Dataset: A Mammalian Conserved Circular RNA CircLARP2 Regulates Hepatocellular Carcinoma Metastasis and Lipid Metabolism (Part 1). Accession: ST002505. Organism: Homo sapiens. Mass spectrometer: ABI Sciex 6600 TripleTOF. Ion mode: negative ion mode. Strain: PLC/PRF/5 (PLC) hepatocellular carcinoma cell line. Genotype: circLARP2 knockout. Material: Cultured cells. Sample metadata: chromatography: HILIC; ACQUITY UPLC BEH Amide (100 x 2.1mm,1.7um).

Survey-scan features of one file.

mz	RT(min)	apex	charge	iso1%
575.195	6.30	1.1e3	-	-
473.165	6.30	1.0e3	-	-
282.032	6.30	9.4e2	-	-
479.116	6.31	8.1e3	1	18
377.086	6.31	5.1e3	-	-
506.137	6.31	4.6e3	-	-
283.033	6.31	3.7e3	-	-
531.289	6.31	3.1e3	-	-
373.187	6.31	2.6e3	-	-
310.116	6.31	2.5e3	-	-
148.060	6.31	1.8e3	-	-
130.051	6.31	1.7e3	-	-
277.089	6.31	1.6e3	-	-
306.100	6.31	1.4e3	-	-
291.095	6.31	1.3e3	-	-
516.204	6.31	1.3e3	-	-
303.129	6.31	1.2e3	-	-
381.105	6.31	1.1e3	-	-
358.119	6.31	1.0e3	-	-
177.041	6.32	7.1e3	1	9
131.046	6.32	5.7e3	1	11
756.298	6.32	5.5e3	1	32
298.115	6.32	5.3e3	-	-
598.207	6.32	2.9e3	1	27
193.035	6.32	2.8e3	-	-
157.061	6.32	2.7e3	-	-
535.241	6.32	2.6e3	-	-
160.062	6.32	2.4e3	-	-
548.182	6.32	2.2e3	1	38
194.050	6.32	2.1e3	-	-
145.099	6.32	1.8e3	-	-
205.056	6.32	1.7e3	-	-
148.063	6.32	1.5e3	-	-
173.095	6.32	1.1e3	-	-
81.046	6.32	1.1e3	-	-
626.170	6.32	1.0e3	-	-
807.404	6.32	9.3e2	-	-
87.010	6.33	7.2e3	-	-
125.024	6.33	5.1e3	-	-
269.020	6.33	4.7e3	-	-
284.097	6.33	4.5e3	-	-
280.101	6.33	4.4e3	-	-
418.183	6.33	4.4e3	1	22
282.061	6.33	3.9e3	-	-
201.041	6.33	3.8e3	-	-
331.042	6.33	3.8e3	-	-
261.060	6.33	3.7e3	1	19
443.135	6.33	3.2e3	1	21
547.168	6.33	2.8e3	-	-
129.020	6.33	2.5e3	-	-
202.082	6.33	2.3e3	-	-
379.090	6.33	2.1e3	-	-
519.230	6.33	1.9e3	-	-
85.030	6.33	1.6e3	-	-
444.259	6.33	1.6e3	-	-
72.994	6.33	1.6e3	-	-
211.004	6.33	1.3e3	-	-
334.127	6.33	1.2e3	-	-
536.234	6.33	1.1e3	-	-
241.029	6.33	9.4e2	-	-
360.126	6.34	6.7e3	-	-
159.030	6.34	6.6e3	-	-
196.055	6.34	6.4e3	1	22
374.082	6.34	5.2e3	-	-
178.501	6.34	4.9e3	-	-
217.002	6.34	4.2e3	-	-
225.099	6.34	3.4e3	-	-
496.178	6.34	3.2e3	-	-
341.093	6.34	3.1e3	-	-
97.030	6.34	2.3e3	-	-
110.071	6.34	2.1e3	-	-
276.141	6.34	2.1e3	-	-
269.086	6.34	1.9e3	-	-
329.150	6.34	1.7e3	-	-
311.100	6.34	1.5e3	-	-
351.137	6.34	1.5e3	-	-
325.153	6.34	1.2e3	-	-
221.012	6.34	9.8e2	-	-
192.032	6.34	9.5e2	-	-
155.063	6.36	7.5e3	-	-
93.046	6.36	5.2e3	-	-
137.035	6.36	5.0e3	-	-
136.050	6.36	1.8e3	-	-
596.266	6.36	1.6e3	-	-
405.105	6.36	1.3e3	-	-
315.168	6.36	1.0e3	-	-
213.385	6.37	5.9e3	-	-
658.195	6.37	3.1e3	1	35
411.123	6.37	2.8e3	-	-
71.015	6.37	2.3e3	-	-
593.267	6.37	1.9e3	-	-
355.089	6.37	1.1e3	-	-
62.964	6.38	3.1e3	-	-
432.087	6.38	2.1e3	-	-
825.487	6.38	2.0e3	-	-
213.055	6.38	1.9e3	-	-
419.058	6.38	1.9e3	-	-
115.003	6.38	1.6e3	-	-
620.156	6.38	1.4e3	-	-
704.096	6.39	3.1e3	1	22
468.061	6.39	1.6e3	-	-
305.062	6.39	1.6e3	-	-
171.139	6.39	1.4e3	-	-
402.095	6.39	1.1e3	-	-
1162.200	6.40	7.2e3	1	40
473.271	6.40	4.9e3	-	-
903.167	6.40	3.1e3	1	46
311.037	6.40	2.1e3	-	-
942.135	6.40	1.9e3	-	-
743.100	6.40	1.3e3	-	-
506.054	6.40	9.2e2	-	-
302.137	6.41	1.9e3	-	-
519.104	6.41	9.7e2	-	-
588.111	6.42	3.2e3	1	24
151.052	6.42	1.0e3	-	-
236.031	6.43	3.4e3	-	-
225.019	6.43	2.3e3	-	-
398.093	6.43	1.9e3	-	-
645.197	6.43	1.9e3	1	37
299.024	6.44	4.9e3	-	-
628.144	6.44	1.2e3	-	-
422.179	6.44	1.1e3	-	-
99.010	6.45	3.8e3	-	-
338.046	6.45	3.5e3	-	-
409.111	6.45	1.2e3	-	-
404.107	6.46	2.7e3	1	23
666.099	6.46	1.2e3	-	-
565.083	6.46	9.8e2	-	-
656.050	6.48	5.9e3	1	25
143.107	6.48	9.4e2	-	-
672.025	6.48	9.3e2	-	-
656.057	6.49	6.5e3	1	22
316.530	6.49	4.1e3	2	26
522.041	6.49	3.1e3	1	16
328.045	6.49	2.3e3	-	-
365.051	6.49	1.4e3	-	-
496.180	6.50	6.0e3	1	28
359.168	6.50	5.2e3	-	-
202.072	6.50	4.0e3	1	14
138.019	6.50	1.1e3	-	-
193.036	6.51	6.1e3	1	8
370.085	6.51	3.5e3	1	24
87.045	6.51	2.7e3	-	-
520.226	6.51	2.3e3	1	24
239.038	6.52	6.0e3	1	10
343.122	6.52	3.9e3	1	17
93.045	6.52	3.7e3	1	6
295.102	6.52	2.3e3	1	12
136.051	6.52	1.7e3	-	-
110.071	6.52	1.7e3	-	-
372.100	6.52	1.6e3	-	-
498.197	6.54	2.3e3	-	-
110.074	6.54	1.8e3	-	-
449.189	6.55	3.2e3	1	29
499.216	6.55	1.9e3	-	-
399.203	6.55	1.4e3	-	-
372.107	6.55	1.2e3	-	-
505.214	6.56	1.5e3	1	26
347.086	6.56	1.2e3	-	-
187.475	6.56	9.6e2	-	-
245.113	6.57	3.7e3	-	-
210.038	6.57	2.6e3	-	-
365.109	6.57	2.4e3	-	-
126.054	6.57	1.1e3	-	-
624.351	6.57	1.1e3	1	53
611.041	6.58	1.4e3	-	-
418.182	6.60	5.6e3	1	20
267.073	6.60	5.4e3	-	-
321.130	6.60	1.8e3	-	-
581.329	6.60	1.1e3	1	40
345.078	6.60	1.0e3	-	-
418.184	6.62	6.2e3	1	18
267.070	6.62	6.2e3	-	-
247.038	6.62	5.4e3	-	-
263.071	6.62	4.8e3	-	-
323.097	6.62	3.0e3	-	-
709.405	6.62	1.7e3	-	-
544.045	6.62	1.4e3	-	-
566.034	6.62	1.2e3	-	-
168.028	6.63	7.6e3	-	-
394.145	6.63	7.1e3	1	17
331.053	6.63	4.7e3	-	-
428.211	6.63	3.3e3	-	-
211.084	6.63	3.1e3	-	-
245.077	6.63	2.8e3	-	-
169.061	6.63	1.4e3	-	-
191.022	6.63	1.1e3	-	-
324.092	6.64	2.7e3	-	-
353.037	6.64	2.5e3	1	21
145.595	6.64	2.0e3	-	-
578.054	6.64	1.4e3	-	-
259.006	6.64	1.2e3	-	-
710.400	6.64	1.1e3	-	-
556.070	6.64	1.0e3	-	-
375.192	6.65	2.0e3	-	-
351.083	6.65	1.8e3	-	-
381.032	6.65	1.7e3	-	-
378.153	6.65	1.6e3	-	-
584.068	6.65	1.4e3	-	-
96.993	6.65	1.2e3	-	-
